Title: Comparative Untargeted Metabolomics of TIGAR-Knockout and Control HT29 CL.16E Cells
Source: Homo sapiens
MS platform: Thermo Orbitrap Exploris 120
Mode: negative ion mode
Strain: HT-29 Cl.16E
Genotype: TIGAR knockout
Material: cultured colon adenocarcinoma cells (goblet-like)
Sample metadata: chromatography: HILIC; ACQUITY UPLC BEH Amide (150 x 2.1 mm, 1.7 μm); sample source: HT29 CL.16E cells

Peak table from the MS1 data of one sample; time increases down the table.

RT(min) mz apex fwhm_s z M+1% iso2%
7.87 865.3711 1.3e6 3 - - -
7.87 699.7721 1.3e6 2 - - -
7.87 683.7738 1.1e6 2 - - -
7.87 794.7280 1.0e6 14 - - -
7.87 270.9287 8.8e5 13 - - -
7.87 951.1868 7.9e5 10 - - -
7.87 860.7164 7.4e5 7 - - -
7.87 73.9758 7.2e5 12 - - -
7.87 608.7899 6.9e5 8 - - -
7.87 917.6992 6.4e5 12 - - -
7.87 454.3515 5.8e5 13 - - -
7.87 1001.6654 5.4e5 4 - - -
7.87 972.6810 5.0e5 9 - - -
7.87 401.3691 3.1e6 13 - - -
7.87 574.8197 1.0e6 16 - - -
7.87 387.8778 1.0e6 5 - - -
7.87 888.0399 9.4e5 2 - - -
7.87 752.7543 9.3e5 6 - - -
7.87 580.3122 8.6e5 6 - - -
7.87 508.8362 6.9e5 17 - - -
7.87 555.8078 6.7e5 16 - - -
7.87 404.8716 6.5e5 14 - - -
7.87 70.3107 6.3e5 12 - - -
7.88 1036.6528 4.3e6 13 - - -
7.88 666.2803 2.9e6 12 2 60 -
7.88 202.9526 2.3e6 7 - - -
7.88 825.2265 1.5e6 9 1 25 -
7.88 508.8478 1.4e6 16 - - -
7.88 1037.1544 8.7e5 4 - - -
7.88 653.7935 8.4e5 11 - - -
7.88 654.7890 7.6e5 8 - - -
7.88 76.1976 7.1e5 12 - - -
7.88 548.8291 6.6e5 12 - - -
7.88 296.9079 5.8e5 16 - - -
7.88 702.0948 5.7e5 4 - - -
7.88 803.4028 5.1e5 11 - - -
7.88 804.7393 4.7e5 6 - - -
7.88 908.7053 2.7e6 12 - - -
7.88 348.3868 2.4e6 15 - - -
7.88 885.6939 1.5e6 2 - - -
7.88 696.7694 1.5e6 5 - - -
7.88 246.9424 1.3e6 18 - - -
7.88 991.6577 1.1e6 16 1 36 -
7.88 860.3808 9.9e5 5 - - -
7.88 688.7639 8.8e5 4 - - -
7.88 754.7506 8.7e5 5 - - -
7.88 474.8476 7.4e5 11 - - -
7.88 810.0702 6.9e5 2 - - -
7.88 1006.6564 6.2e5 2 - - -
7.88 940.6867 5.4e5 7 - - -
7.88 614.8131 5.0e5 10 - - -
7.88 971.3352 4.9e5 2 - - -
7.88 417.8615 4.9e5 2 - - -
7.88 564.7913 4.8e5 18 - - -
7.88 228.9244 4.8e5 5 - - -
7.89 808.0591 1.1e6 4 - - -
7.89 614.7993 8.9e5 16 - - -
7.89 916.0340 5.1e5 5 - - -
7.89 165.9734 4.8e5 5 - - -
7.89 334.8838 4.7e5 6 - - -
7.89 418.8392 4.7e5 3 - - -
7.89 269.9011 4.7e5 5 - - -
7.89 914.0235 1.0e6 3 - - -
7.89 360.8941 6.8e5 14 - - -
7.89 376.8644 6.3e5 7 - - -
7.89 680.7841 5.1e5 8 - - -
7.89 843.7146 6.4e5 2 - - -
7.89 705.7709 6.1e5 7 - - -
7.89 648.7667 5.7e5 3 - - -
7.89 352.8615 4.7e5 3 - - -
7.89 681.7523 4.7e5 3 - - -
7.91 164.9550 2.7e6 29 - - -
7.92 172.9579 2.8e6 15 - - -
7.94 116.9286 8.9e5 2 - - -
7.94 95.9802 1.4e6 30 - - -
7.94 112.9611 1.2e6 1 - - -
7.94 162.9600 4.1e6 1 - - -
7.94 194.9058 1.7e6 2 - - -
7.94 166.9837 7.1e5 1 - - -
7.96 78.9590 1.2e6 11 - - -
7.96 116.9286 9.9e5 2 - - -
7.96 106.9863 4.8e5 1 - - -
7.96 134.0472 4.6e5 11 - - -
7.97 112.9611 1.2e6 2 - - -
7.97 166.9837 1.1e6 2 - - -
7.97 173.9575 6.4e5 5 - - -
7.97 197.9939 5.3e5 3 - - -
7.99 166.9837 1.1e6 1 - - -
8.00 116.9286 1.2e6 3 - - -
8.00 154.0622 7.5e5 18 - - -
8.01 122.9676 1.1e6 3 - - -
8.02 112.9611 1.2e6 6 - - -
8.02 198.9911 5.0e5 5 - - -
8.03 197.0932 6.7e5 15 - - -
8.03 198.0327 6.7e5 4 - - -
8.03 96.9774 9.6e5 11 - - -
8.03 179.0561 5.0e5 30 - - -
8.04 96.9696 1.3e6 9 - - -
8.04 91.0221 4.6e5 9 - - -
8.04 173.9575 9.3e5 3 - - -
8.04 174.9548 6.2e5 8 - - -
8.05 166.9837 1.4e6 4 - - -
8.05 221.0307 2.4e6 42 - - -
8.05 95.9802 1.6e6 7 - - -
8.06 122.9676 8.7e5 2 - - -
8.07 173.9575 9.4e5 2 - - -
8.07 166.9837 1.4e6 3 - - -
8.09 183.9675 8.8e5 1 - - -
8.09 112.9613 1.1e6 2 - - -
8.10 164.9550 2.1e6 2 - - -
8.10 173.1044 5.8e5 10 - - -
8.12 95.9802 1.8e6 2 - - -
8.12 197.9939 7.8e5 9 - - -
8.12 195.9059 6.0e5 18 - - -
8.12 173.9575 1.3e6 1 - - -
8.12 120.0166 5.1e5 14 - - -
8.13 112.9613 1.2e6 2 - - -
8.13 96.9696 1.2e6 2 - - -
8.13 166.9837 1.5e6 2 - - -
8.13 197.9938 6.8e5 2 - - -
8.13 89.0244 6.1e5 3 - - -
8.14 164.9550 2.4e6 6 - - -
8.15 223.0283 9.4e5 47 - - -
8.16 194.9059 3.8e6 15 - - -
8.16 272.8832 9.1e5 18 - - -
8.18 89.0244 6.1e5 3 - - -
8.18 116.9286 1.4e6 15 - - -
8.18 96.9696 1.4e6 10 - - -
8.18 78.9590 1.2e6 9 - - -
8.18 174.9551 8.8e5 2 - - -
8.19 164.9550 2.5e6 3 - - -
8.19 183.9675 1.0e6 10 1 13 -
8.19 197.9939 7.4e5 4 - - -
8.20 155.9470 1.5e6 14 - - -
8.20 78.9668 4.8e5 2 - - -
8.21 112.0517 1.7e6 19 - - -
8.21 155.9472 1.2e6 2 - - -
8.21 194.9058 3.2e6 1 - - -
8.21 174.9548 9.1e5 2 - - -
8.21 77.9696 7.2e5 20 - - -
8.23 174.9548 8.5e5 5 - - -
8.23 89.0428 4.8e5 7 - - -
8.24 155.9472 1.3e6 2 - - -
8.24 198.0327 7.2e5 15 - - -
8.25 112.9611 1.2e6 8 - - -
8.25 197.0932 6.0e5 10 - - -
8.25 154.0622 5.6e5 10 - - -
8.26 89.0244 6.2e5 4 - - -
8.29 155.9472 1.2e6 2 - - -
8.29 89.0244 5.9e5 1 - - -
8.31 174.9548 1.0e6 1 - - -
8.33 174.9549 1.0e6 1 - - -
8.33 155.9469 1.8e6 2 - - -
8.34 78.9668 4.7e5 1 - - -
8.34 116.9286 2.1e6 2 - - -
8.36 89.0244 6.9e5 22 - - -
8.38 116.9286 2.7e6 2 - - -
8.38 112.9611 1.3e6 4 - - -
8.39 78.9668 6.7e5 3 - - -
8.39 95.9802 2.9e6 8 - - -
8.40 77.9696 1.1e6 6 - - -
8.40 164.9550 2.5e6 4 - - -
8.41 174.9469 8.2e5 3 - - -
8.41 178.9838 2.8e6 28 - - -
8.41 166.9837 1.8e6 17 - - -
8.41 96.9696 1.6e6 4 - - -
8.41 91.0221 5.1e5 30 - - -
8.42 116.9286 3.8e6 3 - - -
8.42 195.9058 2.4e6 9 - - -
8.42 202.0788 1.9e6 14 1 17 -
8.42 112.9611 1.3e6 3 - - -
8.42 192.9113 9.5e5 4 - - -
8.42 274.8805 5.3e5 11 - - -
8.42 155.9469 3.1e6 6 - - -
8.42 173.9575 3.0e6 18 - - -
8.42 77.9696 1.3e6 2 - - -
8.42 350.8599 9.7e5 9 - - -
8.42 236.9528 7.8e5 12 - - -
8.42 273.8831 7.5e5 9 1 15 -
8.43 78.9590 1.2e6 10 - - -
8.43 197.9939 1.1e6 9 - - -
8.43 208.9346 7.1e5 3 - - -
8.44 203.0866 6.4e5 9 - - -
8.44 272.8832 3.8e6 11 - - -
8.44 156.9516 4.6e5 14 - - -
8.45 174.9469 8.9e5 5 - - -
8.45 174.9548 2.1e6 17 - - -
8.46 155.9471 3.2e6 1 - - -
8.46 178.9837 2.9e6 6 1 6 -
8.46 293.8911 2.1e6 12 1 7 -
8.46 294.8883 1.3e6 11 - - -
8.46 234.9137 1.2e6 6 - - -
8.46 394.9047 9.1e5 7 - - -
8.46 288.9090 5.8e5 9 - - -
8.46 137.9406 5.2e5 7 - - -
8.46 258.9578 4.9e5 10 - - -
8.46 233.9243 2.8e6 14 1 3 3
8.46 166.9837 1.8e6 6 - - -
8.46 430.8352 8.9e5 7 - - -
8.46 176.9359 4.7e5 7 - - -
8.47 164.9550 2.3e6 2 - - -
8.47 234.9215 1.7e6 14 - - -
8.47 77.9696 1.6e6 9 - - -
8.47 135.9451 1.2e6 9 - - -
8.47 250.9816 1.2e6 11 - - -
8.47 78.9668 1.1e6 5 - - -
8.47 176.8953 7.0e5 10 - - -
8.47 154.0622 6.9e5 7 - - -
8.47 117.9287 6.4e5 8 - - -
8.47 299.0081 5.4e5 11 - - -
8.47 508.8127 5.3e5 8 1 42 38
8.47 252.9786 4.8e5 11 - - -
8.47 95.9802 4.4e6 6 - - -
8.47 116.9286 3.9e6 2 - - -
8.47 155.9469 3.3e6 2 - - -
8.47 96.9774 3.0e6 12 - - -
8.47 334.9385 2.5e6 12 - - -
8.47 156.9442 2.2e6 11 - - -
8.47 120.0166 1.0e6 8 1 17 -
8.47 96.9848 6.7e5 14 - - -
8.47 89.0428 5.9e5 22 - - -
8.47 244.9611 5.7e5 14 - - -
8.47 335.9378 5.6e5 10 - - -
8.47 174.9621 5.1e5 15 - - -
8.48 256.9611 4.3e6 14 1 5 -
8.48 370.8682 3.6e6 9 1 30 18
8.48 310.9021 2.8e6 11 - - -
8.48 112.9611 1.2e6 2 - - -
8.48 197.9939 1.1e6 8 - - -
8.48 299.0265 1.6e6 19 - - -
8.48 286.9120 1.4e6 9 - - -
8.48 198.9911 7.2e5 19 - - -
8.48 257.9607 6.6e5 12 1 16 -
8.48 311.9017 6.2e5 10 - - -
8.48 137.0276 5.7e5 15 - - -
8.48 412.8244 5.1e5 7 1 33 -
8.49 164.9550 2.2e6 3 - - -
8.49 210.9316 4.9e5 10 - - -
8.49 328.9590 5.3e5 9 - - -
8.49 121.0139 7.3e5 5 - - -
8.50 155.9470 2.8e6 9 - - -
8.51 208.9346 1.1e6 7 - - -
8.51 120.0166 1.0e6 14 1 13 -
8.51 197.0932 5.8e5 12 - - -
8.51 176.9293 4.9e5 12 - - -
8.51 112.9611 1.4e6 2 - - -
8.51 194.9399 9.2e5 7 - - -
8.53 183.9678 8.5e5 3 - - -
8.53 116.9286 2.8e6 1 - - -
8.53 178.9838 2.6e6 10 - - -
8.54 134.9731 5.5e5 26 - - -
8.55 112.9611 1.5e6 4 - - -
8.56 164.9550 2.3e6 3 1 4 -
8.56 121.0139 5.3e5 4 - - -
8.58 116.9286 2.2e6 4 - - -
8.60 159.0095 6.5e5 20 - - -
8.60 164.9550 2.0e6 1 - - -
8.61 112.9611 1.5e6 3 - - -
8.62 164.9550 2.0e6 2 - - -
8.62 120.0203 4.6e5 2 - - -
8.63 155.9472 1.4e6 2 - - -
8.65 164.9550 2.0e6 3 - - -
8.66 116.9286 1.5e6 6 - - -
8.67 155.9470 1.4e6 8 - - -
8.67 121.0139 4.6e5 3 - - -
8.68 194.9399 7.8e5 7 - - -
8.69 183.9675 1.4e6 51 - - -
8.70 95.9802 2.0e6 2 - - -
8.70 112.9611 1.8e6 1 - - -
8.71 112.9613 1.3e6 2 - - -
8.72 178.9837 1.1e6 3 - - -
8.72 164.9550 1.9e6 2 - - -
8.75 164.9550 1.9e6 7 - - -
8.78 112.9611 1.6e6 4 - - -
8.78 112.0517 1.2e6 22 - - -
8.80 78.9669 5.4e5 26 - - -
8.80 156.9447 5.1e5 1 - - -
8.81 95.9801 1.7e6 1 - - -
8.81 155.9470 8.1e5 7 - - -
8.83 95.9802 1.8e6 2 - - -
8.83 112.9611 1.6e6 3 - - -
8.83 114.9582 5.9e5 42 - - -
8.84 165.0193 5.0e5 1 - - -
8.85 159.0095 6.1e5 4 - - -
8.85 120.0166 5.7e5 37 1 15 -
8.86 95.9802 1.9e6 4 - - -
8.86 182.9670 9.3e5 1 - - -
8.87 89.0428 5.0e5 19 - - -
8.88 159.0095 6.4e5 4 - - -
8.88 116.9286 1.3e6 4 - - -
8.89 162.9582 4.3e6 1 - - -
8.90 164.9550 1.5e6 9 1 5 -
8.93 194.9398 6.8e5 2 - - -
8.94 155.9469 6.2e5 5 - - -
8.94 116.9286 1.3e6 2 - - -
8.94 165.0193 6.5e5 8 - - -
8.95 121.0295 5.4e5 5 - - -
8.95 112.9611 1.7e6 11 - - -
8.97 194.9399 7.2e5 17 - - -
8.98 121.0295 5.7e5 2 - - -
8.98 158.9118 5.5e5 11 - - -
8.99 93.0094 7.0e5 1 - - -
8.99 144.9674 4.6e5 23 - - -
8.99 96.9774 1.3e6 14 - - -
9.00 158.9118 5.9e5 1 - - -
9.00 134.9731 4.9e5 13 - - -
9.02 165.0193 7.7e5 6 - - -
9.02 85.0295 6.4e5 20 - - -
9.02 155.9469 4.8e5 7 - - -
9.03 135.9451 1.6e6 2 - - -
9.04 95.9802 1.9e6 17 - - -
9.04 85.0295 6.4e5 1 - - -
9.05 135.9451 1.8e6 2 - - -
9.06 164.9550 1.1e6 4 - - -
9.07 116.9286 1.6e6 8 - - -
9.07 112.9611 1.4e6 2 - - -
9.08 96.9774 1.2e6 2 - - -
9.09 281.2487 3.2e6 17 1 19 2
9.09 337.3113 1.1e6 19 - - -
9.09 227.2017 5.8e5 16 - - -
9.09 146.9660 5.2e5 21 - - -
9.09 283.2643 2.0e6 17 - - -
9.09 137.9406 8.7e5 9 - - -
9.09 121.0295 7.0e5 6 - - -
9.09 241.2173 5.5e5 15 - - -
9.10 85.0295 7.4e5 4 - - -
9.11 135.9451 2.5e6 3 - - -
9.12 158.9118 9.6e5 7 - - -
9.16 112.9611 1.2e6 1 - - -
9.16 158.9118 1.1e6 3 - - -
9.16 112.0516 7.7e5 1 - - -
9.17 194.9058 2.1e6 9 - - -
9.17 165.0193 1.0e6 7 - - -
9.18 112.0517 8.0e5 13 - - -
9.18 134.9731 6.2e5 10 - - -
9.18 112.9611 1.4e6 2 - - -
9.18 159.0095 1.1e6 25 - - -
9.19 137.9406 2.0e6 5 - - -
9.19 160.9114 1.2e6 12 - - -
9.20 194.9058 2.1e6 9 - - -
9.22 154.9474 5.3e6 12 - - -
9.22 178.9838 1.0e6 15 - - -
9.23 196.9943 2.9e6 19 - - -
9.23 135.9451 5.5e6 7 - - -
9.25 155.9469 5.8e5 10 - - -
9.26 162.9579 2.0e6 3 - - -
9.26 160.9114 1.4e6 4 - - -
9.33 95.9761 7.6e5 10 - - -
9.37 178.9837 7.8e5 2 - - -
9.38 95.9761 8.6e5 3 - - -
9.42 178.9837 7.6e5 8 - - -
9.49 116.9286 4.8e6 31 - - -
9.49 165.0193 1.4e6 20 - - -
9.50 196.9943 2.0e6 5 - - -
9.50 208.0649 5.7e5 46 - - -
9.54 183.9675 7.7e5 2 - - -
9.54 80.9651 4.8e5 6 - - -
9.56 172.9579 2.6e6 6 - - -
9.56 165.0193 1.4e6 4 - - -
9.59 183.9675 7.4e5 4 - - -
9.60 95.9761 8.7e5 7 - - -
9.64 196.9943 1.8e6 3 1 4 -
9.67 172.9579 2.5e6 4 - - -
9.68 80.9651 4.8e5 17 - - -
9.69 196.9943 1.8e6 2 - - -
9.74 172.9579 2.4e6 3 - - -
9.77 160.9115 1.8e6 13 - - -
9.77 196.9943 1.7e6 3 - - -
9.78 172.9579 2.4e6 5 - - -
9.78 95.9761 9.1e5 2 - - -
9.82 95.9802 1.1e6 10 - - -
9.85 172.9579 2.3e6 1 - - -
9.89 172.9579 2.2e6 2 - - -
9.89 95.9761 8.6e5 6 - - -
9.90 159.0095 5.4e5 6 - - -
9.92 172.9579 2.2e6 2 - - -
9.93 119.0170 5.7e6 11 - - -
9.93 160.9114 1.7e6 4 - - -
